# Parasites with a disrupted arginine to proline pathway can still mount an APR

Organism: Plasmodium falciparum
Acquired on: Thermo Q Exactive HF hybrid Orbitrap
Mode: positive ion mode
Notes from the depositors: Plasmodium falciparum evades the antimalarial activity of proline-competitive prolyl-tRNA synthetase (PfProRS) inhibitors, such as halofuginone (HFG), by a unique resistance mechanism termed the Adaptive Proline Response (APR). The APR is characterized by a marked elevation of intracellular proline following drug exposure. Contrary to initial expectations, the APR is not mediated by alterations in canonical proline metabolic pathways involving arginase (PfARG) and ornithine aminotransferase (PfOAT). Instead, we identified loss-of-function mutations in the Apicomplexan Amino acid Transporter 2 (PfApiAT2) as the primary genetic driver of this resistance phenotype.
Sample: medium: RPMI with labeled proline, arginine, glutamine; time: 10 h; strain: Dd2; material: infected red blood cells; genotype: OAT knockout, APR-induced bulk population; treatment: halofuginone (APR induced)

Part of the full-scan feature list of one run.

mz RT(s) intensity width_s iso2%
156.042 548 6.4e5 12 -
172.133 548 6.1e5 11 -
158.027 548 2.2e6 2 -
194.154 548 4.2e5 38 -
140.068 549 1.5e6 8 -
74.096 549 1.7e6 3 -
100.075 550 3.4e6 3 -
158.027 550 2.3e6 2 -
84.960 550 2.8e6 4 -
140.068 550 1.3e6 3 -
143.997 551 1.1e6 3 -
199.188 551 6.7e5 3 -
144.982 551 9.9e5 1 -
124.087 551 8.7e5 2 -
124.087 553 8.3e5 1 -
143.997 553 1.0e6 2 -
279.093 553 1.0e6 16 -
124.087 553 8.1e5 2 -
130.159 553 7.3e5 5 -
199.188 553 6.7e5 4 -
144.982 554 8.9e5 3 -
118.065 554 6.6e5 3 -
216.085 554 1.2e6 2 -
158.027 554 2.1e6 4 -
84.960 554 2.4e6 3 -
375.223 554 7.5e5 6 -
216.085 555 1.4e6 1 -
141.000 555 7.5e5 7 -
74.096 556 1.6e6 2 -
167.013 556 3.4e6 10 -
144.982 556 8.8e5 6 -
124.087 556 8.4e5 5 -
143.997 557 8.2e5 2 -
194.115 557 6.2e5 7 -
158.027 558 2.2e6 5 -
84.960 558 1.9e6 4 -
157.170 559 1.8e6 4 -
216.085 559 1.2e6 4 -
199.101 559 1.2e6 2 -
130.159 559 7.6e5 8 -
176.116 559 6.0e5 1 -
177.114 559 4.4e5 3 -
196.169 560 3.7e6 3 -
178.116 560 1.2e6 2 -
664.115 560 9.1e5 6 -
100.075 560 3.5e6 6 -
142.026 560 1.2e6 6 -
176.116 560 9.6e5 4 -
172.133 560 7.2e5 5 -
118.065 560 7.1e5 6 -
160.093 560 4.0e5 5 -
197.101 560 3.8e5 6 -
214.093 561 4.6e5 1 -
199.101 561 1.9e6 2 -
74.096 561 1.5e6 2 -
178.116 561 1.2e6 3 -
353.230 561 2.4e6 4 -
351.230 561 9.8e5 4 -
179.123 561 5.3e5 5 -
123.055 561 4.7e5 7 -
141.000 562 5.7e5 1 -
375.212 562 5.5e5 4 -
156.077 562 7.4e5 2 -
130.097 562 7.1e5 7 17
196.169 563 3.8e6 3 -
199.101 563 1.8e6 3 -
187.225 563 1.5e6 2 -
294.198 563 9.9e5 7 -
158.027 563 2.2e6 3 -
141.000 563 8.5e5 2 -
100.075 563 3.6e6 4 -
118.065 563 6.8e5 3 -
124.087 564 7.7e5 3 -
118.071 564 4.9e5 2 -
144.102 564 3.5e6 4 -
118.086 564 3.3e6 3 -
144.982 564 8.5e5 6 -
133.097 565 1.4e6 1 -
178.123 565 2.9e6 1 -
116.071 565 1.7e6 1 -
187.225 565 1.3e6 1 -
117.087 565 9.1e5 1 -
124.087 565 7.9e5 14 -
199.101 565 9.1e5 2 -
142.026 565 8.7e5 6 -
118.086 565 3.0e6 2 -
176.122 565 1.8e6 1 -
84.960 565 1.5e6 3 -
157.079 565 5.7e5 1 -
158.027 566 2.1e6 1 -
216.085 566 1.4e6 11 -
134.100 566 9.9e5 1 -
155.079 566 7.3e5 1 -
74.096 566 1.5e6 3 -
199.189 566 6.2e5 2 -
178.123 567 3.3e6 1 -
157.079 567 2.8e6 1 -
156.077 567 2.4e6 4 -
187.225 567 1.4e6 2 -
177.115 567 4.7e5 3 -
219.050 567 4.8e5 2 -
155.079 567 2.1e6 1 -
179.061 567 9.1e5 1 -
178.123 567 2.4e6 2 -
158.027 567 1.7e6 3 -
74.096 567 1.6e6 4 -
125.986 568 3.9e6 1 -
167.013 568 1.9e6 3 -
176.122 568 1.4e6 4 -
134.101 568 3.0e6 2 98
71.062 568 1.5e6 4 -
177.061 568 6.3e5 4 -
155.079 568 2.6e6 3 -
219.050 568 7.1e5 2 -
70.065 569 1.1e6 3 -
134.094 569 6.7e5 4 -
125.986 569 3.9e6 3 -
196.170 569 3.8e6 6 -
100.076 569 3.6e6 2 -
173.053 569 3.9e5 4 -
84.960 569 1.2e6 10 -
179.061 569 1.2e6 3 -
90.104 570 7.9e5 1 -
100.076 570 3.5e6 1 -
189.134 570 7.2e5 1 -
130.086 571 2.3e6 1 -
73.078 571 1.4e6 2 -
141.958 571 8.1e5 1 -
182.985 571 6.3e5 1 -
169.095 571 1.3e6 1 -
187.225 571 1.2e6 1 -
167.013 572 1.5e6 8 -
142.026 572 5.6e5 12 -
84.081 572 3.2e6 1 -
90.104 572 1.9e6 2 -
74.096 572 1.3e6 2 -
163.144 572 5.4e5 4 -
191.135 572 3.9e5 5 -
115.087 572 3.3e6 4 -
155.079 572 1.4e6 1 -
129.102 572 9.7e5 1 -
71.062 572 6.8e5 2 -
216.085 572 1.2e6 3 -
70.065 572 4.6e5 5 -
73.078 573 2.2e6 6 -
125.986 573 3.1e6 1 -
90.104 573 2.3e6 1 -
157.079 573 2.3e6 3 -
90.111 573 6.9e5 7 -
182.985 573 3.9e5 1 -
189.134 573 3.3e6 4 -
74.096 573 1.3e6 3 -
158.027 574 2.4e6 6 -
118.086 574 2.3e6 1 -
90.104 574 1.8e6 2 -
214.093 574 4.8e5 1 -
125.986 574 2.9e6 1 -
73.078 574 1.8e6 1 -
117.074 574 1.6e6 4 -
145.133 574 6.1e5 6 -
440.199 574 5.2e5 3 -
477.270 574 4.5e5 3 -
331.164 574 4.3e5 5 -
337.181 574 4.2e5 4 -
360.167 574 4.0e5 3 -
216.085 575 1.7e6 13 -
73.084 575 1.3e6 3 -
231.065 575 1.5e6 6 -
101.107 575 4.9e5 4 -
359.163 575 2.2e6 4 -
170.098 575 1.4e6 3 -
527.251 575 1.4e6 4 -
149.117 575 1.1e6 4 -
521.234 575 8.5e5 3 -
331.147 575 8.4e5 5 -
499.252 575 5.7e5 3 -
689.321 575 5.1e5 3 -
158.027 575 3.0e6 2 -
141.000 575 9.7e5 17 -
102.091 576 4.1e5 7 -
196.170 576 3.7e6 2 -
129.102 576 3.6e6 3 -
100.076 576 3.6e6 4 -
125.986 576 3.1e6 2 -
90.104 576 1.4e6 3 -
85.084 576 8.9e5 5 -
172.133 576 6.0e5 9 -
118.086 576 2.4e6 1 -
74.096 576 1.3e6 3 -
309.165 576 1.3e6 6 -
185.069 576 6.8e5 6 -
131.090 576 3.4e6 1 -
117.087 576 2.4e6 1 -
175.119 577 3.6e6 4 -
125.986 577 3.0e6 2 -
131.090 577 2.7e6 2 -
178.123 577 8.5e5 2 -
117.087 578 2.5e6 3 -
203.150 578 5.3e5 2 -
100.076 578 3.5e6 3 -
74.096 578 1.4e6 2 -
131.090 579 1.3e6 1 -
74.096 579 1.2e6 1 -
203.150 579 8.7e5 4 -
144.982 579 8.1e5 7 -
125.986 579 3.3e6 2 -
229.154 579 8.7e5 5 -
73.078 579 8.6e5 2 -
84.960 579 1.0e6 1 -
90.104 579 8.1e5 4 -
124.087 580 7.2e5 3 -
118.065 580 6.4e5 2 -
239.106 580 3.7e5 4 -
74.096 580 1.5e6 4 -
172.133 580 7.2e5 3 -
182.985 581 5.2e5 1 -
187.225 581 1.3e6 4 -
118.071 582 2.4e6 2 -
141.959 582 1.6e6 1 -
184.985 582 7.9e5 1 -
194.154 582 6.1e5 38 -
171.149 582 4.8e5 28 -
143.959 582 4.8e5 1 -
228.232 582 3.9e5 1 -
130.159 582 7.1e5 7 -
100.076 582 3.5e6 3 -
84.960 582 9.8e5 3 -
118.065 582 6.8e5 3 -
158.027 583 2.1e6 7 -
146.165 583 7.5e5 7 -
125.986 583 2.8e6 2 -
175.119 583 9.2e5 3 -
144.982 584 7.5e5 3 -
142.026 584 4.0e5 1 -
74.096 584 1.4e6 5 -
84.960 584 9.3e5 2 -
118.086 584 2.1e6 4 -
163.133 585 6.7e5 50 -
100.076 585 3.4e6 3 -
84.081 585 8.0e5 2 -
125.986 585 3.1e6 3 -
167.013 585 1.5e6 5 -
118.071 585 9.5e5 2 -
144.982 585 7.3e5 2 -
142.026 585 3.9e5 1 -
84.960 585 9.3e5 2 -
122.071 585 5.6e5 1 -
84.081 586 5.5e5 5 -
122.071 587 2.7e6 1 -
141.000 587 7.3e5 2 -
118.065 587 6.8e5 4 -
130.159 587 6.8e5 2 -
84.960 588 9.9e5 3 -
141.958 588 9.4e5 1 -
125.986 588 2.9e6 2 -
118.086 588 1.9e6 2 -
279.093 588 1.2e6 53 -
184.985 588 8.0e5 1 -
144.982 588 8.0e5 2 -
172.133 588 6.2e5 2 -
158.961 588 4.8e5 1 -
74.096 588 1.5e6 2 -
187.225 588 1.5e6 4 -
118.071 588 5.4e5 3 -
174.160 589 2.3e6 2 -
234.181 589 2.4e6 6 -
177.119 589 1.1e6 2 -
203.150 589 2.2e6 4 -
74.096 589 1.3e6 2 -
124.087 589 7.7e5 4 -
266.108 589 5.5e5 5 -
144.048 589 2.8e6 5 5
100.076 590 3.5e6 6 -
141.958 590 7.5e5 1 -
182.985 590 6.1e5 1 -
171.149 590 4.6e5 6 -
144.982 590 7.5e5 3 -
84.960 590 9.4e5 2 -
214.093 590 4.7e5 1 -
158.027 590 2.7e6 5 -
216.085 590 1.7e6 9 -
141.000 590 9.8e5 2 -
231.116 590 9.6e5 28 6
118.065 590 7.4e5 3 -
125.986 591 2.8e6 3 -
130.159 591 7.3e5 7 -
265.118 591 3.9e5 5 -
187.225 591 1.3e6 1 -
177.119 591 7.8e5 2 -
171.149 591 3.8e5 1 -
167.013 592 1.3e6 3 -
118.066 592 6.6e5 2 -
124.087 593 7.2e5 2 -
163.133 593 6.7e5 4 -
161.128 593 4.1e5 4 -
100.076 593 3.3e6 1 -
174.160 593 3.6e6 8 -
177.119 593 5.5e5 3 -
189.179 594 5.8e5 2 -
89.107 594 1.7e6 11 -
84.960 594 9.0e5 3 -
189.171 594 5.5e5 6 -
187.225 594 1.4e6 3 -
172.133 594 7.3e5 7 -
171.149 594 4.2e5 3 -
100.075 595 3.5e6 3 -
124.087 595 6.9e5 2 -
144.048 595 4.2e5 2 -
163.133 595 5.9e5 4 -
72.081 596 3.6e6 3 -
118.086 596 1.7e6 7 -
74.096 596 1.5e6 4 -
167.013 596 1.4e6 3 -
199.188 596 7.6e5 4 -
194.154 596 4.3e5 32 -
84.960 596 9.4e5 9 -
204.154 596 8.6e5 1 4
141.000 596 8.3e5 1 -
199.189 596 6.1e5 1 -
118.086 597 1.6e6 2 -
144.982 597 7.5e5 6 -
118.065 597 7.1e5 3 -
130.086 597 6.3e5 3 -
118.086 598 1.6e6 3 -
158.027 598 2.2e6 7 -
216.085 598 1.4e6 6 -
141.000 598 7.4e5 1 -
72.081 599 2.7e6 3 -
187.225 599 1.4e6 4 -
124.087 599 7.5e5 4 -
214.093 599 4.2e5 2 -
100.076 599 3.2e6 2 -
171.149 599 5.1e5 5 -
125.986 599 2.5e6 3 -
100.076 599 3.1e6 2 -
72.081 599 2.6e6 2 -
144.982 600 6.3e5 1 -
100.076 600 3.4e6 2 -
187.225 600 1.3e6 1 -
167.013 601 1.0e6 2 -
163.133 601 7.2e5 5 -
189.179 601 4.0e5 2 -
171.149 601 4.4e5 6 -
100.076 601 3.5e6 2 -
72.081 601 2.5e6 1 -
158.027 602 2.0e6 1 -
216.085 602 1.4e6 3 -
141.000 602 7.9e5 3 -
124.087 603 6.8e5 2 -
100.076 603 3.7e6 3 -
125.986 603 2.5e6 4 -
72.081 603 2.2e6 2 -
118.086 603 1.6e6 4 -
241.154 603 4.8e5 39 -
199.189 603 7.3e5 3 -
72.081 604 2.0e6 2 -
141.000 604 8.2e5 2 -
100.075 604 3.3e6 2 -
199.189 604 6.5e5 1 -
118.086 604 1.4e6 2 -
265.111 604 1.4e6 7 -
147.113 604 8.4e5 4 -
84.960 604 7.5e5 1 -
72.081 605 2.0e6 2 -
89.107 605 9.3e5 6 -
141.000 605 7.8e5 3 -
158.027 605 2.2e6 4 -
216.085 605 1.4e6 2 -
171.149 605 3.8e5 2 -
100.076 606 3.6e6 3 -
118.086 606 1.5e6 6 -
130.159 606 7.1e5 6 -
124.087 606 7.0e5 3 -
203.150 607 5.5e5 1 -
214.093 608 5.2e5 1 -
144.982 608 6.7e5 6 -
163.133 608 6.5e5 6 -
199.189 608 6.5e5 1 -
171.149 608 4.2e5 4 -
130.159 608 6.9e5 1 -
124.087 608 6.5e5 2 -
188.176 608 5.4e5 5 -
203.150 608 5.0e5 5 -
144.982 608 6.1e5 2 -
118.065 609 7.2e5 2 -
147.113 609 6.3e5 3 -
84.960 609 8.2e5 5 -
125.986 609 2.2e6 3 -
141.000 609 7.3e5 3 -
130.159 609 7.2e5 1 -
124.087 609 6.5e5 5 -
216.085 610 1.3e6 1 -
158.027 610 2.1e6 1 -
199.188 610 7.2e5 4 -
100.076 610 3.4e6 2 -
74.096 611 1.5e6 2 -
144.982 611 6.1e5 3 -
158.027 611 2.2e6 5 -
216.085 611 1.4e6 5 -
231.116 611 9.2e5 34 -
